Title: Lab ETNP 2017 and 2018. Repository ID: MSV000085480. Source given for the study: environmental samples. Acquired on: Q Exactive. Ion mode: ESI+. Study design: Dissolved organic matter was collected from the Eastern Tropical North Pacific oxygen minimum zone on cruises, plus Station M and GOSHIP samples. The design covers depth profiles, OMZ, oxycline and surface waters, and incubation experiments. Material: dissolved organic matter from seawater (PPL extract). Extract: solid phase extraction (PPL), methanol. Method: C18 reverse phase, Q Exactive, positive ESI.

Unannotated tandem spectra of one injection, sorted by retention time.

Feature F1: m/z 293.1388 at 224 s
105.0700 | 19; 109.0649 | 18; 117.0700 | 15; 119.0855 | 25; 123.0804 | 15; 131.0855 | 21; 133.1010 | 17; 135.0802 | 16; 143.0854 | 19; 145.1013 | 34; 147.0805 | 16; 157.1012 | 22; 159.0805 | 24; 159.1169 | 32; 161.0962 | 20; 173.0961 | 40; 173.1324 | 18; 175.1117 | 17; 177.0909 | 16; 187.0751 | 25; 187.1113 | 39; 189.0905 | 15; 201.0909 | 24; 201.1273 | 22; 205.1222 | 24; 211.1115 | 15; 215.1056 | 32; 219.1001 | 20; 229.1219 | 42; 233.0790 | 16; 233.1147 | 27; 247.0952 | 17; 247.1318 | 46; 257.1169 | 18; 275.1308 | 43; 293.1407 | 100

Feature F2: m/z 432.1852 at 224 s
95.0492 | 27; 105.0699 | 28; 107.0855 | 26; 109.0649 | 26; 125.0600 | 23; 147.0803 | 23; 151.0759 | 23; 163.0758 | 27; 167.0704 | 24; 187.1123 | 23; 189.0905 | 24; 193.0857 | 24; 213.0921 | 23; 231.1008 | 33; 245.1183 | 24; 259.0961 | 25; 273.1123 | 33; 277.1072 | 28; 287.0924 | 24; 291.1226 | 39; 301.1077 | 29; 305.1018 | 24; 319.1174 | 50; 323.1128 | 25; 333.1338 | 35; 337.1283 | 55; 347.1125 | 36; 351.1443 | 57; 361.1286 | 23; 365.1229 | 54; 369.1556 | 26; 379.1356 | 59; 379.1763 | 25; 383.1332 | 25; 397.1480 | 71; 432.1816 | 100

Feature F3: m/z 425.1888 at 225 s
95.0493 | 20; 95.0856 | 17; 105.0696 | 17; 107.0858 | 17; 109.0647 | 23; 119.0854 | 19; 121.0648 | 21; 123.0805 | 20; 135.0805 | 25; 159.0804 | 19; 173.0957 | 19; 175.0757 | 19; 189.0910 | 17; 201.0911 | 17; 215.1068 | 19; 227.1066 | 18; 231.1006 | 23; 241.1226 | 21; 243.1019 | 17; 255.1010 | 20; 255.1380 | 20; 269.1171 | 22; 283.1329 | 27; 287.1281 | 22; 301.1072 | 20; 301.1435 | 23; 315.1233 | 21; 315.1594 | 17; 329.1388 | 26; 343.1537 | 26; 347.1493 | 20; 361.1247 | 22; 361.1678 | 22; 389.1610 | 33; 407.1752 | 27; 425.1849 | 100

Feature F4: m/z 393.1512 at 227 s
95.0491 | 11; 105.0700 | 11; 119.0855 | 11; 123.0804 | 10; 143.0856 | 11; 151.0755 | 10; 157.1011 | 13; 159.0808 | 10; 171.1165 | 11; 173.0955 | 10; 199.1119 | 14; 211.1125 | 12; 213.0921 | 11; 215.1065 | 11; 223.1129 | 11; 227.1068 | 13; 241.1223 | 18; 243.1384 | 10; 255.1010 | 12; 255.1372 | 12; 269.1173 | 18; 283.1328 | 17; 287.1285 | 14; 297.1125 | 13; 301.1443 | 17; 311.1279 | 15; 315.1239 | 16; 329.1390 | 26; 333.1349 | 12; 347.1498 | 19; 357.1338 | 17; 357.1713 | 11; 361.1304 | 13; 375.1451 | 34; 375.1849 | 12; 393.1532 | 100

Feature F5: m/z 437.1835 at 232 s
81.0700 | 18; 83.0493 | 18; 95.0491 | 19; 105.0698 | 19; 109.0648 | 23; 121.0645 | 18; 123.0806 | 22; 131.0855 | 20; 135.0801 | 18; 145.1013 | 18; 147.0803 | 17; 157.1010 | 18; 159.0802 | 18; 163.0757 | 20; 173.0961 | 24; 187.1116 | 18; 197.0965 | 18; 199.1115 | 19; 211.1117 | 19; 215.1069 | 22; 241.1223 | 17; 253.1244 | 17; 285.1123 | 20; 299.1284 | 19; 313.1436 | 28; 323.1281 | 19; 327.1593 | 20; 341.1393 | 24; 355.1541 | 22; 359.1508 | 22; 373.1672 | 27; 387.1465 | 22; 401.1602 | 23; 405.1630 | 23; 419.1728 | 41; 437.1894 | 100

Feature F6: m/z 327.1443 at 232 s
83.0493 | 45; 93.0699 | 46; 95.0491 | 44; 105.0698 | 44; 107.0855 | 44; 109.0646 | 48; 119.0856 | 58; 123.0803 | 43; 131.0853 | 47; 133.1011 | 65; 145.1013 | 48; 147.0806 | 49; 159.0806 | 44; 159.1168 | 45; 161.0961 | 65; 163.0755 | 48; 175.0753 | 48; 175.1117 | 56; 177.0909 | 43; 189.0909 | 90; 193.0855 | 43; 203.1064 | 91; 207.1012 | 47; 217.0861 | 56; 217.1222 | 49; 221.1164 | 73; 231.1015 | 100; 235.0961 | 57; 245.1171 | 50; 249.1118 | 95; 263.1280 | 98; 267.1214 | 48; 277.1071 | 79; 281.1385 | 49; 291.1227 | 66; 309.1306 | 85

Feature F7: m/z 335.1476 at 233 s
81.0700 | 11; 93.0698 | 11; 95.0855 | 9; 105.0699 | 8; 107.0855 | 11; 109.0647 | 7; 119.0854 | 7; 121.0647 | 8; 121.1012 | 7; 123.1167 | 8; 131.0853 | 6; 143.0162 | 9; 145.1011 | 8; 149.1325 | 6; 157.1010 | 7; 161.0960 | 6; 163.0753 | 9; 171.1169 | 7; 173.0961 | 7; 173.1324 | 17; 183.1167 | 7; 187.1116 | 7; 196.0968 | 6; 211.1119 | 6; 215.1064 | 7; 229.1216 | 10; 233.1530 | 7; 243.1376 | 8; 257.1166 | 8; 271.1330 | 12; 275.1290 | 7; 289.1436 | 10; 299.1281 | 7; 299.1663 | 14; 317.1393 | 15; 335.1457 | 100

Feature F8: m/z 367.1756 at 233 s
81.0700 | 11; 93.0699 | 9; 95.0855 | 9; 107.0854 | 11; 109.0648 | 7; 119.0854 | 8; 121.1010 | 7; 123.1167 | 7; 129.0730 | 8; 131.0853 | 8; 135.0804 | 9; 157.1011 | 10; 171.1167 | 8; 173.0960 | 9; 173.1324 | 12; 177.0908 | 7; 201.0907 | 8; 215.1069 | 10; 229.1219 | 10; 243.1013 | 9; 243.1380 | 9; 257.1172 | 8; 257.1540 | 7; 261.1119 | 8; 271.1331 | 8; 275.1287 | 7; 285.1486 | 10; 289.1073 | 9; 303.1232 | 10; 303.1594 | 10; 321.1333 | 8; 331.1540 | 12; 331.1938 | 14; 349.1279 | 12; 349.1651 | 15; 367.1716 | 100

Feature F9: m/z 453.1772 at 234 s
81.0335 | 12; 83.0494 | 16; 93.0697 | 17; 95.0493 | 18; 107.0852 | 14; 109.0646 | 17; 119.0855 | 15; 123.0806 | 12; 125.0598 | 12; 133.1009 | 12; 135.0803 | 13; 137.0598 | 12; 147.0802 | 13; 149.0595 | 13; 151.0753 | 14; 163.0754 | 16; 173.0959 | 15; 199.1118 | 13; 201.0909 | 13; 227.1071 | 12; 241.1228 | 12; 255.1384 | 12; 269.1199 | 14; 283.1323 | 19; 311.1272 | 16; 325.1427 | 13; 329.1381 | 15; 357.1327 | 18; 371.1479 | 14; 375.1435 | 15; 389.1584 | 20; 403.1371 | 15; 417.1462 | 18; 421.1487 | 12; 435.1613 | 23; 453.1720 | 100

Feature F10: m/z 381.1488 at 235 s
95.0492 | 16; 109.0649 | 17; 143.0854 | 16; 147.0804 | 17; 157.1011 | 17; 159.1167 | 16; 161.0958 | 16; 171.1165 | 20; 173.0961 | 20; 187.1118 | 18; 189.0907 | 16; 197.0961 | 17; 211.1122 | 17; 215.1065 | 25; 229.1223 | 25; 233.1169 | 16; 239.1074 | 16; 243.1016 | 21; 243.1378 | 21; 257.1174 | 39; 271.1329 | 31; 275.1279 | 23; 285.1122 | 26; 289.1437 | 23; 299.1278 | 22; 299.1637 | 19; 303.1231 | 25; 317.1386 | 40; 317.1754 | 19; 321.1346 | 18; 335.1490 | 23; 345.1331 | 27; 345.1705 | 22; 363.1441 | 38; 363.1814 | 21; 381.1528 | 100

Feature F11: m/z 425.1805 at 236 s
83.0492 | 28; 95.0492 | 34; 105.0699 | 27; 107.0855 | 29; 109.0648 | 39; 119.0857 | 32; 125.0598 | 27; 145.1012 | 27; 147.0804 | 31; 151.0753 | 28; 157.1011 | 33; 159.0802 | 28; 163.0759 | 28; 167.0703 | 27; 171.1170 | 30; 173.0959 | 35; 199.1119 | 27; 213.0915 | 28; 215.1071 | 33; 217.1216 | 27; 227.1074 | 28; 241.1224 | 33; 255.1027 | 29; 255.1381 | 35; 269.1169 | 30; 283.1326 | 31; 301.1437 | 31; 329.1379 | 56; 343.1539 | 31; 347.1500 | 36; 361.1668 | 42; 389.1594 | 35; 390.1602 | 33; 407.1693 | 56; 407.2178 | 35; 425.1865 | 100

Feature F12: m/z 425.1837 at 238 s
105.0699 | 23; 109.0648 | 33; 119.0853 | 24; 135.0802 | 30; 145.1011 | 24; 151.0756 | 24; 159.0804 | 26; 163.0754 | 23; 173.0961 | 30; 175.0751 | 27; 185.0961 | 23; 189.0911 | 24; 199.1114 | 27; 203.1066 | 26; 213.0919 | 24; 215.1074 | 31; 227.1073 | 27; 229.1220 | 24; 241.1221 | 40; 255.1380 | 24; 269.1174 | 29; 283.1329 | 38; 287.1276 | 31; 301.1434 | 38; 311.1277 | 27; 315.1227 | 33; 315.1588 | 24; 329.1389 | 35; 343.1544 | 28; 347.1498 | 34; 361.1649 | 42; 365.1595 | 26; 371.1486 | 25; 389.1613 | 32; 407.1723 | 49; 425.1859 | 100

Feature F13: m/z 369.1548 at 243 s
105.0699 | 25; 109.0649 | 27; 119.0853 | 26; 123.0801 | 26; 135.0804 | 30; 145.1011 | 34; 147.0804 | 25; 157.1009 | 38; 159.1170 | 27; 161.0960 | 30; 185.0962 | 35; 187.1113 | 26; 189.0908 | 31; 199.1119 | 32; 203.1066 | 36; 213.0911 | 29; 217.1222 | 37; 227.1070 | 38; 231.1021 | 44; 231.1380 | 28; 245.1177 | 48; 255.1020 | 28; 259.0966 | 26; 259.1330 | 41; 273.1105 | 46; 273.1465 | 26; 287.1259 | 29; 291.1206 | 61; 305.1359 | 50; 319.1152 | 30; 323.1469 | 27; 333.1299 | 41; 333.1678 | 26; 337.0902 | 45; 351.1411 | 49; 369.1493 | 100

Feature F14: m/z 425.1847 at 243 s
83.0493 | 43; 93.0699 | 48; 95.0490 | 44; 105.0698 | 45; 107.0854 | 51; 109.0648 | 51; 119.0854 | 40; 135.0805 | 38; 145.1009 | 40; 153.0549 | 38; 157.1011 | 41; 161.0962 | 38; 163.0750 | 41; 164.0700 | 38; 173.0963 | 44; 185.0960 | 39; 203.1064 | 48; 213.0915 | 42; 213.1273 | 42; 227.1073 | 46; 241.1233 | 52; 255.1021 | 39; 255.1378 | 42; 269.1171 | 48; 283.1328 | 54; 287.1283 | 45; 301.1436 | 49; 311.1276 | 40; 315.1225 | 38; 315.1589 | 44; 329.1391 | 59; 347.1493 | 52; 361.1644 | 53; 389.1569 | 47; 407.1718 | 48; 425.1890 | 100

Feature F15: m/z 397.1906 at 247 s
95.0491 | 56; 105.0699 | 66; 107.0855 | 66; 109.0648 | 75; 135.0803 | 56; 145.1010 | 63; 159.0802 | 59; 161.0959 | 54; 164.0703 | 66; 171.1165 | 58; 173.0957 | 70; 185.0959 | 60; 203.1064 | 63; 213.1267 | 57; 227.1066 | 67; 231.1018 | 67; 241.1227 | 62; 245.1168 | 62; 255.1382 | 77; 259.1330 | 59; 273.1162 | 56; 273.1473 | 74; 279.2432 | 78; 283.1330 | 66; 287.1279 | 68; 287.1644 | 57; 301.1435 | 100; 305.1389 | 54; 315.1589 | 85; 319.1173 | 65; 319.1537 | 68; 329.1380 | 55; 333.1698 | 73; 361.1650 | 76; 379.1790 | 81; 397.1935 | 80

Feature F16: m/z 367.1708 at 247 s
95.0492 | 30; 107.0856 | 41; 109.0649 | 37; 119.0854 | 34; 133.1011 | 39; 135.0803 | 31; 145.1013 | 40; 157.1010 | 38; 159.0800 | 29; 159.1169 | 37; 161.0960 | 37; 171.1170 | 34; 173.0963 | 38; 185.0957 | 32; 187.1118 | 41; 201.0906 | 41; 203.1066 | 31; 215.1069 | 49; 229.1224 | 41; 243.1013 | 47; 243.1379 | 46; 257.1169 | 35; 261.1117 | 36; 271.1329 | 47; 285.1485 | 51; 289.1075 | 43; 289.1435 | 53; 303.1230 | 41; 303.1592 | 63; 321.1326 | 33; 321.1697 | 38; 331.1537 | 63; 335.1109 | 33; 349.1270 | 40; 349.1646 | 69; 367.1748 | 100

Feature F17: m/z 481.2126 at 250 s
83.0494 | 79; 93.0698 | 81; 95.0490 | 79; 95.0855 | 69; 105.0700 | 53; 107.0857 | 96; 109.0647 | 100; 119.0853 | 80; 121.0649 | 85; 121.1013 | 58; 123.0802 | 76; 125.0597 | 71; 133.1011 | 67; 135.0806 | 66; 137.0598 | 68; 143.0858 | 55; 145.1010 | 54; 151.0755 | 54; 157.1014 | 74; 159.0807 | 70; 161.0962 | 59; 163.0752 | 58; 165.0911 | 64; 173.0961 | 71; 175.1122 | 57; 177.0911 | 63; 197.0962 | 52; 199.0748 | 53; 211.1122 | 53; 215.1068 | 70; 239.1064 | 53; 279.1368 | 64; 283.1329 | 53; 325.1437 | 67; 357.1349 | 53; 399.1796 | 56

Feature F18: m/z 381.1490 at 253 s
109.0648 | 22; 119.0856 | 18; 133.1012 | 17; 135.0804 | 18; 145.1012 | 16; 157.1013 | 21; 159.0804 | 18; 159.1170 | 16; 171.1168 | 22; 173.0958 | 17; 187.1113 | 18; 197.1322 | 16; 201.0914 | 18; 211.1120 | 17; 215.1069 | 24; 229.1225 | 22; 243.1022 | 19; 243.1382 | 21; 257.1173 | 30; 257.1535 | 21; 271.1333 | 20; 275.1281 | 16; 285.1122 | 20; 285.1485 | 26; 299.1642 | 17; 303.1229 | 31; 317.1386 | 27; 317.1754 | 21; 331.1182 | 23; 335.1495 | 20; 345.1325 | 18; 345.1698 | 24; 349.1349 | 38; 363.1428 | 29; 363.1807 | 27; 381.1525 | 100

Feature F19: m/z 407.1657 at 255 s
93.0698 | 15; 95.0491 | 13; 107.0856 | 12; 109.0648 | 12; 119.0858 | 14; 135.0807 | 11; 145.1010 | 13; 157.1013 | 13; 159.0806 | 13; 171.1165 | 15; 173.0959 | 14; 185.0962 | 11; 199.1118 | 11; 213.1268 | 13; 215.1075 | 12; 227.1069 | 13; 241.1223 | 15; 255.1377 | 13; 269.1171 | 13; 269.1527 | 12; 283.1330 | 17; 297.1483 | 17; 301.1437 | 14; 311.1273 | 15; 315.1592 | 12; 325.1756 | 11; 329.1380 | 15; 343.1533 | 23; 343.1903 | 12; 361.1646 | 20; 371.1460 | 19; 371.1884 | 15; 375.1450 | 15; 389.1560 | 21; 389.2066 | 17; 407.1678 | 100

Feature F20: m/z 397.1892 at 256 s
109.0648 | 78; 119.0856 | 78; 123.0804 | 62; 149.0962 | 62; 157.1010 | 68; 159.0809 | 67; 159.1169 | 71; 161.0959 | 79; 171.1164 | 79; 173.0963 | 75; 187.1115 | 65; 191.1066 | 66; 199.1116 | 72; 213.1276 | 68; 215.1069 | 59; 217.1217 | 59; 231.1017 | 67; 241.1226 | 76; 255.1386 | 79; 259.1329 | 96; 273.1126 | 68; 273.1483 | 81; 283.1330 | 63; 287.1280 | 66; 301.1070 | 62; 301.1437 | 100; 315.1591 | 77; 319.1547 | 83; 329.1391 | 64; 333.1696 | 72; 347.1495 | 80; 361.1645 | 97; 362.1677 | 68; 379.1765 | 86; 380.1783 | 60; 397.1878 | 90

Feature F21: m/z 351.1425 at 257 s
107.0855 | 18; 119.0855 | 19; 123.0804 | 16; 131.0855 | 16; 145.1014 | 18; 157.1010 | 19; 159.1169 | 18; 161.0961 | 17; 171.1167 | 21; 173.0958 | 19; 185.0962 | 20; 185.1325 | 17; 187.1117 | 18; 189.0910 | 18; 199.1117 | 23; 203.1069 | 18; 217.1223 | 20; 227.1073 | 22; 227.1430 | 17; 231.1011 | 18; 241.1226 | 20; 245.1168 | 21; 245.1531 | 19; 255.1378 | 19; 259.1326 | 21; 269.1538 | 22; 273.1125 | 22; 273.1480 | 24; 287.1282 | 24; 287.1639 | 33; 305.1386 | 23; 315.1591 | 28; 319.1166 | 15; 333.1329 | 24; 333.1699 | 35; 351.1416 | 100

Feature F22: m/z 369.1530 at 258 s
107.0855 | 34; 109.0648 | 40; 119.0857 | 32; 131.0855 | 31; 133.1010 | 33; 145.1010 | 35; 147.0803 | 35; 157.1008 | 32; 159.1168 | 28; 161.0961 | 30; 171.1169 | 28; 173.0958 | 35; 177.0914 | 28; 185.0961 | 30; 189.0909 | 33; 199.1118 | 32; 203.1066 | 41; 213.0915 | 29; 213.1275 | 30; 217.0863 | 28; 217.1225 | 36; 227.1066 | 29; 231.1023 | 35; 245.1171 | 52; 255.1376 | 29; 259.0963 | 29; 259.1323 | 43; 273.1122 | 53; 273.1481 | 36; 291.1229 | 45; 305.1383 | 42; 333.1328 | 33; 333.1699 | 31; 351.1435 | 37; 351.1813 | 34; 369.1508 | 100

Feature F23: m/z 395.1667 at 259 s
95.0492 | 18; 107.0855 | 19; 109.0645 | 19; 119.0855 | 21; 145.1009 | 24; 157.1012 | 22; 161.0959 | 20; 171.1167 | 20; 173.0959 | 20; 187.1114 | 18; 203.1062 | 20; 211.1118 | 23; 213.1273 | 18; 215.1065 | 22; 225.1276 | 18; 229.1225 | 30; 243.1014 | 20; 243.1382 | 23; 253.1230 | 19; 257.1176 | 24; 257.1538 | 19; 271.1329 | 34; 275.1276 | 19; 285.1486 | 25; 289.1439 | 25; 299.1279 | 34; 303.1227 | 19; 303.1591 | 19; 313.1433 | 22; 317.1385 | 34; 331.1539 | 34; 345.1322 | 21; 349.1652 | 26; 359.1485 | 30; 377.1561 | 36; 395.1689 | 100

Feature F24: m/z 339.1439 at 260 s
105.0698 | 21; 107.0855 | 28; 109.0649 | 22; 119.0856 | 27; 123.0804 | 27; 133.1012 | 24; 145.1012 | 29; 157.1010 | 27; 159.0803 | 28; 159.1169 | 23; 173.0961 | 33; 173.1327 | 23; 175.1119 | 23; 177.0909 | 24; 187.1116 | 35; 191.1062 | 32; 201.0915 | 31; 201.1272 | 25; 215.1069 | 44; 219.1015 | 33; 229.1224 | 29; 233.1172 | 36; 243.1018 | 29; 243.1374 | 23; 247.1322 | 23; 257.1535 | 24; 261.1127 | 43; 261.1483 | 23; 275.1280 | 34; 275.1642 | 33; 279.1237 | 23; 293.1383 | 33; 303.1595 | 31; 321.1329 | 51; 321.1698 | 46; 339.1412 | 100

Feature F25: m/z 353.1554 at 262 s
93.0698 | 23; 105.0699 | 27; 107.0855 | 26; 109.0646 | 27; 119.0855 | 32; 123.0804 | 26; 133.1011 | 23; 145.1011 | 33; 149.0959 | 26; 159.1170 | 33; 171.1166 | 23; 173.0957 | 30; 175.1114 | 24; 187.1116 | 37; 201.0911 | 28; 201.1273 | 27; 215.1068 | 41; 229.1222 | 45; 233.1169 | 27; 243.1368 | 29; 247.1328 | 28; 257.1165 | 32; 261.1123 | 23; 261.1479 | 23; 271.1332 | 24; 275.1279 | 43; 289.1436 | 48; 293.1384 | 26; 303.1226 | 24; 307.1544 | 32; 317.1377 | 31; 317.1750 | 26; 321.1332 | 23; 335.1488 | 45; 335.1855 | 27; 353.1573 | 100

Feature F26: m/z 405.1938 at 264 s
93.0697 | 15; 95.0490 | 15; 95.0853 | 17; 107.0855 | 16; 109.0648 | 15; 119.0854 | 17; 121.0647 | 13; 121.1008 | 13; 123.0803 | 13; 133.1009 | 13; 145.1013 | 17; 157.1010 | 16; 159.1168 | 16; 161.0961 | 13; 173.0958 | 16; 183.1159 | 13; 215.1070 | 14; 225.1279 | 16; 239.1437 | 13; 253.1215 | 17; 267.1385 | 15; 281.1195 | 15; 281.1499 | 13; 299.1277 | 15; 299.1640 | 15; 309.1485 | 14; 323.1650 | 13; 327.1232 | 13; 327.1594 | 18; 341.1750 | 22; 345.1700 | 14; 359.1857 | 19; 369.1703 | 18; 387.1417 | 17; 387.1829 | 34; 405.1914 | 100

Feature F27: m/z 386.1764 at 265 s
109.0650 | 33; 145.1011 | 30; 173.0960 | 32; 187.1112 | 30; 203.1073 | 36; 213.0915 | 35; 217.1221 | 41; 231.1016 | 47; 231.1384 | 33; 245.1172 | 66; 245.1538 | 30; 259.0960 | 41; 259.1329 | 36; 263.1278 | 36; 273.1120 | 65; 273.1485 | 41; 277.1430 | 34; 287.1639 | 31; 291.1230 | 85; 291.1590 | 40; 301.1440 | 38; 305.1381 | 58; 305.1741 | 47; 309.1336 | 49; 319.1177 | 60; 319.1545 | 43; 323.1492 | 68; 333.1324 | 49; 333.1696 | 68; 337.1279 | 67; 337.1649 | 31; 345.1313 | 30; 351.1437 | 100; 351.1810 | 76; 369.1517 | 66; 369.1944 | 38

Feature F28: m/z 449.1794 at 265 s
83.0493 | 11; 93.0697 | 9; 95.0492 | 10; 95.0851 | 9; 97.0644 | 9; 105.0695 | 9; 107.0857 | 11; 109.0645 | 12; 109.1011 | 9; 119.0857 | 12; 121.1007 | 9; 133.1010 | 12; 135.0803 | 12; 145.1014 | 11; 149.0956 | 9; 151.0747 | 9; 157.1008 | 11; 161.0965 | 11; 169.1000 | 11; 171.1161 | 9; 173.0960 | 11; 185.0954 | 8; 187.1115 | 10; 189.0906 | 10; 211.1106 | 9; 283.1317 | 9; 293.1528 | 10; 325.1409 | 11; 339.1567 | 10; 353.1355 | 10; 385.1625 | 9; 413.1483 | 10; 417.1509 | 8; 431.1653 | 9; 431.2081 | 9; 449.1754 | 100

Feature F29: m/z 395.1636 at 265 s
93.0699 | 20; 109.0648 | 21; 119.0854 | 26; 133.1011 | 22; 135.0807 | 22; 145.1015 | 23; 151.0752 | 20; 157.1011 | 22; 159.1170 | 21; 171.1166 | 26; 173.0961 | 26; 203.1062 | 22; 215.1073 | 24; 229.1221 | 31; 239.1075 | 20; 243.1384 | 23; 253.1226 | 20; 257.1171 | 27; 271.1330 | 43; 271.1689 | 21; 285.1123 | 22; 285.1487 | 25; 289.1433 | 25; 299.1277 | 32; 299.1645 | 22; 303.1587 | 25; 313.1432 | 24; 317.1384 | 42; 331.1537 | 30; 335.1492 | 21; 345.1331 | 23; 349.1645 | 28; 359.1862 | 24; 363.1396 | 20; 377.1589 | 46; 395.1674 | 100

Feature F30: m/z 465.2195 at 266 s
81.0700 | 38; 83.0493 | 46; 93.0699 | 53; 95.0491 | 46; 99.0440 | 39; 105.0698 | 43; 107.0853 | 53; 109.0649 | 63; 119.0854 | 58; 121.0649 | 37; 121.1011 | 58; 123.0804 | 51; 131.0856 | 46; 133.1009 | 48; 135.0804 | 38; 143.0856 | 37; 145.1006 | 56; 147.0804 | 43; 149.0964 | 40; 157.1015 | 39; 159.0810 | 49; 159.1171 | 42; 163.0751 | 41; 171.1171 | 43; 173.0962 | 53; 175.0748 | 40; 177.0912 | 37; 199.1120 | 40; 211.1120 | 40; 213.1273 | 40; 241.1224 | 42; 327.1228 | 36; 369.1719 | 48; 405.1522 | 37; 447.2914 | 57; 465.2245 | 100
